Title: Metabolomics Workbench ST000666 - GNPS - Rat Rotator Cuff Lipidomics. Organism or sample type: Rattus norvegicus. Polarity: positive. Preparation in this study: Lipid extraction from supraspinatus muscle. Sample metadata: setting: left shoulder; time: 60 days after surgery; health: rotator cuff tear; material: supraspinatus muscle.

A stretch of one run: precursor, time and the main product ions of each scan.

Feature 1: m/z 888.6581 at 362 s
m/z | rel_int (%)
:-: | :-:
184.0726 | 16
653.5470 | 3
744.5546 | 5
794.5695 | 100
802.5908 | 6
818.5716 | 43
830.5692 | 16
852.6208 | 68
853.6176 | 3
888.6551 | 60

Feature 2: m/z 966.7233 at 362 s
m/z | rel_int (%)
:-: | :-:
293.2124 | 2
587.4688 | 2
605.4789 | 2
794.5654 | 13
818.5673 | 4
830.5659 | 4
852.6194 | 6
888.6473 | 17
948.6933 | 1
966.7224 | 100

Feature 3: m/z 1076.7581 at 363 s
m/z | rel_int (%)
:-: | :-:
953.6804 | 2
966.7313 | 3
988.7000 | 2
994.7499 | 26
1006.6403 | 4
1006.7204 | 70
1076.7625 | 100

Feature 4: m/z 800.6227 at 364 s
m/z | rel_int (%)
:-: | :-:
599.4989 | 75
601.5129 | 6
621.4822 | 7
623.4997 | 10
719.4542 | 4
740.5204 | 33
742.5263 | 4
762.5042 | 37
762.5728 | 4
798.5743 | 100

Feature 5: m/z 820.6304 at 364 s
m/z | rel_int (%)
:-: | :-:
184.0724 | 44
293.2103 | 39
493.3861 | 59
521.3440 | 100
599.5002 | 39
631.4918 | 80
785.5930 | 30
798.5721 | 80
800.5762 | 67
800.6189 | 31

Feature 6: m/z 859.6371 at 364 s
m/z | rel_int (%)
:-: | :-:
184.0734 | 27
832.5848 | 100

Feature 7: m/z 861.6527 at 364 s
m/z | rel_int (%)
:-: | :-:
59.0629 | 5
184.0732 | 4
832.5834 | 94
859.6243 | 24
861.6545 | 100

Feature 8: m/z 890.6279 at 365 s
m/z | rel_int (%)
:-: | :-:
184.0736 | 6
630.5505 | 7
832.5834 | 97
859.6255 | 12
861.6527 | 100

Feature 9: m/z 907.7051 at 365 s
m/z | rel_int (%)
:-: | :-:
184.0739 | 9
629.5479 | 8
630.5511 | 44
832.5845 | 100
859.6215 | 9
861.6496 | 70
872.6760 | 4
889.6896 | 4
890.5253 | 3
890.6432 | 71

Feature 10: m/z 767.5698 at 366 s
m/z | rel_int (%)
:-: | :-:
184.0724 | 12
549.4883 | 5
571.4694 | 13
626.5154 | 6
695.4592 | 13
732.5528 | 27
754.5359 | 100
767.5755 | 57

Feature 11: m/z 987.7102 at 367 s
m/z | rel_int (%)
:-: | :-:
184.0736 | 100
496.3392 | 4
806.5685 | 58
987.7096 | 22

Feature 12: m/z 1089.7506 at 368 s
m/z | rel_int (%)
:-: | :-:
184.0736 | 7
770.4758 | 2
806.5709 | 30
829.5472 | 3
987.5406 | 18
987.6157 | 2
987.7073 | 53
1071.6982 | 2
1089.7528 | 100

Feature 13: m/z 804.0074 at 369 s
m/z | rel_int (%)
:-: | :-:
184.0732 | 30
588.5060 | 7
631.4975 | 5
717.5889 | 5
729.5901 | 100
730.5856 | 10
745.5463 | 5
782.5654 | 6
783.5747 | 8
785.5895 | 4

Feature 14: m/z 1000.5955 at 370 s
m/z | rel_int (%)
:-: | :-:
184.0729 | 8
645.4853 | 17
769.4761 | 17
806.5687 | 100
828.5501 | 73
1000.5971 | 26

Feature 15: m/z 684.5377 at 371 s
m/z | rel_int (%)
:-: | :-:
163.0754 | 6
165.0917 | 26
261.2290 | 8
277.2159 | 9
355.2792 | 16
393.2627 | 19
413.2876 | 7
429.3727 | 45
447.3828 | 100
549.4918 | 12

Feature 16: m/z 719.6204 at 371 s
m/z | rel_int (%)
:-: | :-:
184.0737 | 100
185.0762 | 31
186.0777 | 12
447.3827 | 5
684.5422 | 4

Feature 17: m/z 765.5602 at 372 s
m/z | rel_int (%)
:-: | :-:
623.5024 | 12
624.5051 | 100

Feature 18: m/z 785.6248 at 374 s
m/z | rel_int (%)
:-: | :-:
184.0734 | 100
185.0763 | 37
186.0778 | 26
187.0807 | 3
385.2755 | 6
772.5284 | 18
783.0919 | 7

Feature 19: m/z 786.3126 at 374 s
m/z | rel_int (%)
:-: | :-:
184.0732 | 100
185.0760 | 39
186.0777 | 31
187.0815 | 5
784.5771 | 14

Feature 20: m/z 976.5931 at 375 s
m/z | rel_int (%)
:-: | :-:
184.0730 | 24
782.5682 | 56
832.5851 | 100
976.5992 | 14

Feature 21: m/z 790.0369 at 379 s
m/z | rel_int (%)
:-: | :-:
184.0735 | 6
605.5474 | 6
649.5180 | 100
761.5781 | 6
762.5112 | 4
762.5807 | 73

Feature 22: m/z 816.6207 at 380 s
m/z | rel_int (%)
:-: | :-:
184.0743 | 20
758.5687 | 100
808.5836 | 6
816.6201 | 18

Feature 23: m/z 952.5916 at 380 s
m/z | rel_int (%)
:-: | :-:
184.0742 | 11
758.5694 | 100
816.6182 | 5
952.5991 | 17

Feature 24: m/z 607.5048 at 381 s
m/z | rel_int (%)
:-: | :-:
579.5297 | 100
580.5361 | 61
607.5052 | 6

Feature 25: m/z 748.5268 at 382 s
m/z | rel_int (%)
:-: | :-:
184.0726 | 8
185.0752 | 2
359.2577 | 11
361.2735 | 18
388.2608 | 12
390.2760 | 6
484.2812 | 2
607.5077 | 11
722.5357 | 7
748.5349 | 100

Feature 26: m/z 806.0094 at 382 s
m/z | rel_int (%)
:-: | :-:
184.0730 | 100
522.3528 | 3
747.5759 | 8
784.5858 | 47

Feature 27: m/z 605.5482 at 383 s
m/z | rel_int (%)
:-: | :-:
313.2733 | 5
575.5026 | 56
599.5023 | 55
603.6468 | 2
605.5493 | 100

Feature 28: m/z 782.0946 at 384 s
m/z | rel_int (%)
:-: | :-:
184.0729 | 60
599.5049 | 16
601.5113 | 5
602.5201 | 52
606.5505 | 4
637.5174 | 75
740.5231 | 6
743.5394 | 29
743.5977 | 5
778.5455 | 100

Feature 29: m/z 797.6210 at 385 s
m/z | rel_int (%)
:-: | :-:
184.0736 | 86
185.0763 | 13
606.5560 | 9
649.5189 | 3
650.5239 | 39
791.5779 | 100

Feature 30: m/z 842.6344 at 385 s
m/z | rel_int (%)
:-: | :-:
184.0735 | 19
784.5837 | 100
820.5859 | 37
842.6351 | 21

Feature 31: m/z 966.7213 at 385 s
m/z | rel_int (%)
:-: | :-:
184.0737 | 16
784.5847 | 100
820.5878 | 11
842.6327 | 10
966.7253 | 46

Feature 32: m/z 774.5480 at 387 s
m/z | rel_int (%)
:-: | :-:
184.0738 | 47
185.0762 | 10
385.2747 | 7
387.2898 | 64
388.2617 | 28
575.5048 | 10
623.5021 | 15
633.5235 | 22
746.5678 | 100
764.5228 | 19

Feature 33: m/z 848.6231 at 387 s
m/z | rel_int (%)
:-: | :-:
184.0738 | 41
575.5035 | 3
790.5729 | 76
834.6005 | 100
848.6350 | 37

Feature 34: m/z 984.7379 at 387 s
m/z | rel_int (%)
:-: | :-:
184.0740 | 7
575.5020 | 3
790.5737 | 82
834.5974 | 16
848.6301 | 17
984.7299 | 100

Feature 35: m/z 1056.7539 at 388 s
m/z | rel_int (%)
:-: | :-:
790.5748 | 44
834.6033 | 4
848.6321 | 4
984.7260 | 100

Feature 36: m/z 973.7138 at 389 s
m/z | rel_int (%)
:-: | :-:
184.0728 | 5
605.5493 | 6
649.5140 | 15
790.5699 | 100
887.6586 | 14
973.7137 | 96

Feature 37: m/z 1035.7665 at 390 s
m/z | rel_int (%)
:-: | :-:
59.0642 | 1
993.7510 | 11
1015.7499 | 41
1035.7791 | 100

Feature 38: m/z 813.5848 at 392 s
m/z | rel_int (%)
:-: | :-:
184.0738 | 63
796.5853 | 100

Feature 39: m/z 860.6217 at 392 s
m/z | rel_int (%)
:-: | :-:
184.0732 | 29
758.5693 | 11
816.5880 | 100
860.6149 | 36

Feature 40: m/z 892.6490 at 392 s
m/z | rel_int (%)
:-: | :-:
184.0727 | 19
758.5625 | 8
816.5896 | 100
834.5997 | 22
860.6138 | 82
892.6562 | 24

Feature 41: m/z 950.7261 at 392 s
m/z | rel_int (%)
:-: | :-:
293.2104 | 6
605.4788 | 9
643.4567 | 5
775.5728 | 4
816.5872 | 27
834.5999 | 15
860.6155 | 21
881.6851 | 4
892.6658 | 12
950.7250 | 100

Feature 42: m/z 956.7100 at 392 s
m/z | rel_int (%)
:-: | :-:
293.2119 | 13
605.4772 | 14
629.4757 | 16
659.4507 | 11
816.5894 | 15
834.6031 | 9
860.6179 | 10
921.6805 | 11
950.7262 | 100
956.7120 | 61

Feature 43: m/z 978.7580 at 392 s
m/z | rel_int (%)
:-: | :-:
184.0732 | 5
293.2105 | 5
615.4929 | 6
629.4753 | 10
659.4547 | 6
784.5818 | 52
921.6815 | 7
950.7232 | 26
956.7146 | 30
978.7586 | 100

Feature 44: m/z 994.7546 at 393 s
m/z | rel_int (%)
:-: | :-:
493.3864 | 3
615.4968 | 5
631.4945 | 2
784.5831 | 13
950.7267 | 3
956.7101 | 3
978.6135 | 2
978.6786 | 2
978.7603 | 19
994.7535 | 100

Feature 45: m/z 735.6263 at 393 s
m/z | rel_int (%)
:-: | :-:
184.0730 | 100
185.0759 | 22
733.2469 | 6

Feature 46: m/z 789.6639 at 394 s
m/z | rel_int (%)
:-: | :-:
184.0733 | 13
613.5129 | 14
629.4913 | 9
727.4674 | 28
730.4817 | 10
731.6044 | 20
754.5361 | 12
754.5871 | 13
770.5088 | 100
770.5780 | 45

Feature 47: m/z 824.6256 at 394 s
m/z | rel_int (%)
:-: | :-:
184.0726 | 24
625.5183 | 3
727.4669 | 4
730.4870 | 6
731.6121 | 7
754.5814 | 4
766.5737 | 100
770.5070 | 22
770.5803 | 9
789.5578 | 37

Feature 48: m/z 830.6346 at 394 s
m/z | rel_int (%)
:-: | :-:
184.0727 | 35
647.4977 | 4
766.5724 | 96
770.5080 | 11
771.4853 | 4
772.5832 | 100
789.5521 | 12
789.6058 | 4
824.6063 | 61
830.6345 | 19

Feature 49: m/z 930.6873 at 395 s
m/z | rel_int (%)
:-: | :-:
184.0730 | 22
735.5699 | 15
736.5718 | 59
766.5726 | 36
772.5814 | 100
824.6125 | 22
830.5690 | 31
830.6293 | 15
895.6620 | 5
930.6864 | 51

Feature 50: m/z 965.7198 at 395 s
m/z | rel_int (%)
:-: | :-:
184.0727 | 5
735.5714 | 12
736.5742 | 49
766.5645 | 8
772.5818 | 26
824.6064 | 5
830.5724 | 9
930.6067 | 18
930.6877 | 35
965.7133 | 100

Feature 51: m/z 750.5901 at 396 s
m/z | rel_int (%)
:-: | :-:
364.2607 | 10
365.2638 | 12
366.2671 | 7
385.2732 | 15
386.2774 | 28
387.2808 | 23
601.5180 | 3
607.5075 | 11
609.5217 | 100

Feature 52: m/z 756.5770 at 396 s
m/z | rel_int (%)
:-: | :-:
146.9814 | 14
386.2762 | 14
387.2810 | 11
551.5027 | 30
573.4835 | 63
609.5223 | 61
615.5250 | 33
697.4769 | 100
750.5384 | 79
754.1573 | 7

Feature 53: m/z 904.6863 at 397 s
m/z | rel_int (%)
:-: | :-:
387.2781 | 3
505.3546 | 4
589.4836 | 4
603.5269 | 4
605.5527 | 4
637.5178 | 95
757.5566 | 19
757.6149 | 10
761.5915 | 9
778.5433 | 100

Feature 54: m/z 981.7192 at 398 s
m/z | rel_int (%)
:-: | :-:
184.0735 | 9
734.5695 | 100
928.6027 | 23
928.6742 | 6
981.7137 | 48

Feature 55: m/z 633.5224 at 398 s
m/z | rel_int (%)
:-: | :-:
169.0912 | 4
305.2865 | 7
405.3347 | 6
405.3721 | 100
429.3681 | 5
429.3844 | 4
447.3802 | 20
447.3971 | 9
633.5224 | 90

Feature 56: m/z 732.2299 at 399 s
m/z | rel_int (%)
:-: | :-:
184.0731 | 47
361.2740 | 11
364.2617 | 7
583.5121 | 4
589.5176 | 100
590.5231 | 4
724.5276 | 7
730.5355 | 54

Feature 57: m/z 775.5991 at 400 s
m/z | rel_int (%)
:-: | :-:
292.3001 | 5
385.2741 | 100
386.2775 | 81
390.2774 | 52
391.2804 | 32
508.2814 | 5
509.2832 | 6
633.5223 | 8
634.5268 | 38
757.5367 | 5

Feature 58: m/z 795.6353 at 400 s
m/z | rel_int (%)
:-: | :-:
184.0734 | 80
185.0760 | 11
385.2742 | 48
386.2770 | 62
390.2765 | 20
391.2805 | 17
634.5235 | 21
737.5811 | 4
757.5383 | 4
775.5471 | 100

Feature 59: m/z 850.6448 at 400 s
m/z | rel_int (%)
:-: | :-:
184.0726 | 21
792.5869 | 27
795.6105 | 10
804.5905 | 18
822.6019 | 100
850.6376 | 25

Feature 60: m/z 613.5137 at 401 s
m/z | rel_int (%)
:-: | :-:
269.2353 | 3
327.2902 | 12
441.2439 | 4
484.2783 | 100
613.5200 | 66

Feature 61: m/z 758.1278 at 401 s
m/z | rel_int (%)
:-: | :-:
184.0729 | 91
361.2736 | 5
362.2784 | 8
363.2808 | 8
585.5179 | 6
605.4910 | 9
703.4649 | 16
726.5297 | 87
746.5089 | 86
746.5751 | 100

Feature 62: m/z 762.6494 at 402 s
m/z | rel_int (%)
:-: | :-:
184.0731 | 100
185.0761 | 44
186.0779 | 21
385.2741 | 3
757.6236 | 4
758.5676 | 4
760.1805 | 11

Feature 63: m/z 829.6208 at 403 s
m/z | rel_int (%)
:-: | :-:
184.0735 | 13
627.5294 | 3
628.5387 | 21
768.5892 | 6
769.5918 | 100

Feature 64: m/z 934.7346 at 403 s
m/z | rel_int (%)
:-: | :-:
293.2112 | 9
589.4794 | 11
605.4765 | 18
643.4551 | 20
769.5897 | 37
775.5703 | 12
829.6206 | 11
881.6855 | 12
899.6982 | 21
934.7307 | 100

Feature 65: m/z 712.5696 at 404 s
m/z | rel_int (%)
:-: | :-:
184.0728 | 19
383.3167 | 20
421.2937 | 14
439.3056 | 14
551.5023 | 39
577.5183 | 37
589.4774 | 13
692.5232 | 18
706.5721 | 100
712.5714 | 78

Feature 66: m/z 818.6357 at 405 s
m/z | rel_int (%)
:-: | :-:
184.0737 | 16
760.5831 | 100
794.6053 | 8

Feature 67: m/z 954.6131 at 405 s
m/z | rel_int (%)
:-: | :-:
184.0735 | 12
760.5841 | 100
818.6136 | 5
954.6135 | 27

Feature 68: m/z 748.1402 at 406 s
m/z | rel_int (%)
:-: | :-:
184.0735 | 37
604.5350 | 3
609.5203 | 14
745.6199 | 100

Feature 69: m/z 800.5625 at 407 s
m/z | rel_int (%)
:-: | :-:
184.0733 | 19
185.0763 | 3
385.2742 | 8
416.2910 | 4
600.5032 | 6
724.4940 | 7
763.5912 | 10
783.5743 | 100

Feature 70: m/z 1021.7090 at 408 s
m/z | rel_int (%)
:-: | :-:
184.0733 | 5
385.2740 | 7
416.2928 | 4
763.5804 | 5
783.5729 | 27
800.6012 | 100

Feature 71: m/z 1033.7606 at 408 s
m/z | rel_int (%)
:-: | :-:
783.5737 | 3
800.6025 | 14
1021.7676 | 62
1033.7635 | 100

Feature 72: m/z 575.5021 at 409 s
m/z | rel_int (%)
:-: | :-:
252.2697 | 9
264.2698 | 100
282.2813 | 12
490.5014 | 5
502.4988 | 9
520.5095 | 81
538.5200 | 8
575.5002 | 13

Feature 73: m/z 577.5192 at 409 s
m/z | rel_int (%)
:-: | :-:
252.2677 | 4
264.2689 | 55
282.2787 | 7
502.4945 | 8
520.5087 | 72
538.5159 | 6
575.5045 | 22
577.5175 | 100

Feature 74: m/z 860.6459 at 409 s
m/z | rel_int (%)
:-: | :-:
184.0739 | 73
834.6022 | 100

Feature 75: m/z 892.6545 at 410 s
m/z | rel_int (%)
:-: | :-:
184.0733 | 14
834.6011 | 30
860.6173 | 100

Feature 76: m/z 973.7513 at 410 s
m/z | rel_int (%)
:-: | :-:
184.0741 | 5
575.5015 | 5
834.6014 | 81
860.6148 | 100
892.5908 | 10
892.6710 | 64

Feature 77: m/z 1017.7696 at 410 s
m/z | rel_int (%)
:-: | :-:
575.5056 | 3
834.5977 | 21
860.6141 | 26
892.5952 | 3
892.6268 | 2
892.6836 | 15
955.6585 | 2
973.6450 | 5
973.7318 | 59
1017.7573 | 100

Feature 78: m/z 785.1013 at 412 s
m/z | rel_int (%)
:-: | :-:
184.0730 | 12
361.2725 | 4
387.2891 | 50
390.2762 | 21
635.5377 | 17
756.5692 | 4
776.5600 | 100

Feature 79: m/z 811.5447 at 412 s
m/z | rel_int (%)
:-: | :-:
184.0731 | 100
185.0755 | 25
786.5991 | 4
809.0361 | 13

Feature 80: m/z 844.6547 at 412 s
m/z | rel_int (%)
:-: | :-:
184.0733 | 15
786.5989 | 100
814.6129 | 15
844.6508 | 19

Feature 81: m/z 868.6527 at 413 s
m/z | rel_int (%)
:-: | :-:
184.0734 | 13
786.5988 | 16
810.5988 | 100
868.6528 | 17

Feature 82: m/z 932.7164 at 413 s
m/z | rel_int (%)
:-: | :-:
184.0732 | 10
293.2112 | 12
605.4758 | 26
659.4496 | 20
810.6002 | 100
868.6511 | 11
897.6785 | 17
915.6919 | 5
932.7159 | 69

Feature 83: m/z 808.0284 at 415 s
m/z | rel_int (%)
:-: | :-:
184.0734 | 4
651.5343 | 100
792.5515 | 21

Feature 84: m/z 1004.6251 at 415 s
m/z | rel_int (%)
:-: | :-:
184.0740 | 40
810.6005 | 100
1004.6349 | 20

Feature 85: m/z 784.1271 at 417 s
m/z | rel_int (%)
:-: | :-:
184.0732 | 5
330.2795 | 4
341.3053 | 35
395.3173 | 4
627.5338 | 100

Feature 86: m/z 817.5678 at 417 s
m/z | rel_int (%)
:-: | :-:
184.0731 | 18
341.3070 | 12
520.3724 | 3
561.3795 | 3
627.5363 | 100
676.5388 | 3
759.5687 | 11
783.5808 | 60
784.5838 | 33
799.6075 | 8

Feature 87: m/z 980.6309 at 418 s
m/z | rel_int (%)
:-: | :-:
184.0735 | 11
677.5513 | 8
760.5840 | 5
786.6003 | 100
818.6020 | 30
980.6200 | 5

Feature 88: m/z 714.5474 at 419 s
m/z | rel_int (%)
:-: | :-:
337.2733 | 3
341.3049 | 16
627.5325 | 100
714.5411 | 11

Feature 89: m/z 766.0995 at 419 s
m/z | rel_int (%)
:-: | :-:
378.2776 | 17
387.2884 | 53
623.5379 | 14
718.5714 | 59
764.5594 | 100

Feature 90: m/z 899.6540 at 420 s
m/z | rel_int (%)
:-: | :-:
184.0727 | 5
601.5147 | 4
627.5326 | 5
649.5143 | 25
718.5701 | 4
747.4915 | 11
764.5552 | 6
789.6080 | 5
790.5362 | 100
790.6084 | 43

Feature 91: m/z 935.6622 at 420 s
m/z | rel_int (%)
:-: | :-:
589.4795 | 5
590.4866 | 4
627.5382 | 4
649.5150 | 19
747.4971 | 8
790.5327 | 100
790.6105 | 35
881.6862 | 10
899.5356 | 4
899.6840 | 61

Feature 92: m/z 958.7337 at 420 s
m/z | rel_int (%)
:-: | :-:
293.2110 | 6
613.4813 | 5
629.4752 | 5
631.4920 | 14
659.4512 | 10
790.5344 | 5
889.6905 | 5
923.6950 | 11
935.7283 | 15
958.7292 | 100

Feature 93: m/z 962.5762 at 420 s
m/z | rel_int (%)
:-: | :-:
293.2111 | 13
613.4816 | 10
627.5322 | 13
631.4908 | 29
659.4489 | 17
768.5504 | 15
893.7205 | 11
923.6997 | 20
958.7315 | 100
962.5786 | 17

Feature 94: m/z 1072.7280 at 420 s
m/z | rel_int (%)
:-: | :-:
599.4990 | 7
615.4987 | 5
627.5341 | 11
631.4975 | 6
768.5464 | 8
893.7205 | 8
958.7295 | 27
962.5861 | 9
962.7574 | 77
1072.7307 | 100

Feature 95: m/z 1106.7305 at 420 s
m/z | rel_int (%)
:-: | :-:
599.5009 | 8
601.5167 | 9
627.5346 | 4
768.5521 | 3
893.7278 | 3
958.7325 | 8
962.6945 | 8
962.7595 | 15
1072.7286 | 80
1106.7382 | 100

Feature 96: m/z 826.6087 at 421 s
m/z | rel_int (%)
:-: | :-:
184.0727 | 7
603.5353 | 25
627.5337 | 21
656.5583 | 9
744.5605 | 25
768.5523 | 23
797.5875 | 16
797.6525 | 5
802.6129 | 46
826.6166 | 100

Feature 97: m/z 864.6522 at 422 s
m/z | rel_int (%)
:-: | :-:
184.0732 | 14
575.5068 | 7
601.5173 | 10
627.5366 | 6
768.5569 | 4
802.6057 | 5
826.6162 | 23
862.6365 | 100
864.6472 | 82

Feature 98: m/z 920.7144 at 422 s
m/z | rel_int (%)
:-: | :-:
184.0725 | 5
573.3807 | 4
575.4989 | 9
601.5215 | 8
768.5519 | 4
826.6206 | 11
862.6313 | 67
864.6429 | 100
885.7062 | 5
920.7092 | 68

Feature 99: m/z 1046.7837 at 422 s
m/z | rel_int (%)
:-: | :-:
993.7651 | 30
999.6525 | 4
999.7541 | 100
1046.7743 | 87

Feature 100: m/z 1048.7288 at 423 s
m/z | rel_int (%)
:-: | :-:
575.5022 | 10
577.5175 | 1
601.5199 | 3
993.7616 | 7
999.7518 | 25
1046.7710 | 35
1048.7313 | 100

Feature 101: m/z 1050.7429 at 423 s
m/z | rel_int (%)
:-: | :-:
575.5029 | 14
577.5136 | 5
601.5157 | 3
999.7551 | 8
1046.7277 | 8
1046.7861 | 7
1048.7277 | 77
1050.7437 | 100

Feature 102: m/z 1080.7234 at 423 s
m/z | rel_int (%)
:-: | :-:
575.5038 | 13
577.5151 | 6
601.5175 | 3
999.7561 | 3
1048.7341 | 33
1050.7482 | 75
1080.7249 | 100

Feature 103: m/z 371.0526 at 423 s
m/z | rel_int (%)
:-: | :-:
116.9692 | 12
152.9905 | 7
184.8536 | 11
195.0359 | 100
268.9510 | 8
310.9987 | 9
329.0047 | 17
353.0482 | 5
371.0547 | 75

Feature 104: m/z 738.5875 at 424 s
m/z | rel_int (%)
:-: | :-:
184.0740 | 32
361.2751 | 4
720.5894 | 100

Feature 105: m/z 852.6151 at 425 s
m/z | rel_int (%)
:-: | :-:
184.0744 | 7
519.3679 | 5
551.5058 | 6
599.5023 | 8
653.5503 | 90
675.5321 | 6
758.5718 | 6
794.5817 | 65
815.6108 | 4
816.6179 | 100

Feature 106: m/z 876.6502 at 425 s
m/z | rel_int (%)
:-: | :-:
551.5032 | 6
575.5040 | 7
577.5164 | 6
653.5504 | 45
794.5767 | 42
816.5497 | 13
816.6205 | 36
818.6039 | 12
852.6265 | 68
876.6548 | 100

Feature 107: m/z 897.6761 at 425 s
m/z | rel_int (%)
:-: | :-:
575.5004 | 7
653.5497 | 15
794.5858 | 18
816.5596 | 6
816.6165 | 16
818.6080 | 12
852.6296 | 25
876.6656 | 56
879.6699 | 13
897.6710 | 100

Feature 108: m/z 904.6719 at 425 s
m/z | rel_int (%)
:-: | :-:
575.5030 | 8
577.5159 | 7
578.5220 | 7
653.5521 | 8
852.6321 | 10
876.6564 | 33
879.6678 | 15
897.5836 | 7
897.6638 | 100
904.6704 | 80

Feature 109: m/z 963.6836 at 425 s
m/z | rel_int (%)
:-: | :-:
616.5020 | 18
780.6207 | 15
794.6295 | 17
876.6933 | 42
894.7236 | 58
897.6680 | 61
904.6650 | 100
910.7188 | 20
928.7277 | 15
945.7568 | 15

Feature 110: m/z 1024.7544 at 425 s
m/z | rel_int (%)
:-: | :-:
493.3879 | 9
551.4985 | 14
599.4996 | 8
615.4992 | 14
779.6158 | 12
793.6342 | 7
893.7253 | 18
909.7152 | 6
960.7456 | 13
978.7601 | 100

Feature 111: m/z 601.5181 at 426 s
m/z | rel_int (%)
:-: | :-:
252.2684 | 11
264.2691 | 100
282.2801 | 13
516.5114 | 5
534.5217 | 44
552.5353 | 3
601.5179 | 27

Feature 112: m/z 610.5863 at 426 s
m/z | rel_int (%)
:-: | :-:
59.0639 | 28
311.2589 | 40
337.2741 | 44
339.2822 | 6
573.4858 | 67
575.4947 | 14
591.4980 | 14
601.5170 | 5
608.5214 | 30
610.5876 | 100

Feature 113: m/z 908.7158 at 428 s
m/z | rel_int (%)
:-: | :-:
184.0736 | 5
439.3417 | 3
601.5161 | 5
796.6230 | 5
823.6769 | 4
824.6151 | 63
839.6779 | 4
848.6204 | 57
890.6921 | 4
908.7130 | 100

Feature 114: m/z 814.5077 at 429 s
m/z | rel_int (%)
:-: | :-:
184.0733 | 68
185.0763 | 8
186.0784 | 3
812.6167 | 100
814.5007 | 5

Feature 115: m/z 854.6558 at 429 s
m/z | rel_int (%)
:-: | :-:
184.0728 | 16
185.0761 | 4
796.6096 | 3
812.6152 | 13
813.6207 | 5
814.5077 | 9
814.6224 | 100

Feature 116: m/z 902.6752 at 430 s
m/z | rel_int (%)
:-: | :-:
575.5005 | 5
601.5211 | 5
796.6036 | 9
812.6192 | 11
813.6157 | 5
814.5068 | 9
814.6211 | 100
854.6525 | 46
867.6516 | 3
902.6741 | 71

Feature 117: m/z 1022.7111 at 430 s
m/z | rel_int (%)
:-: | :-:
549.4904 | 3
575.5034 | 4
967.7353 | 3
975.7595 | 57
995.6658 | 9
995.7706 | 100

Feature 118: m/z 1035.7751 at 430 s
m/z | rel_int (%)
:-: | :-:
575.5022 | 3
975.7580 | 10
995.7719 | 21
1022.7606 | 77
1035.7742 | 100
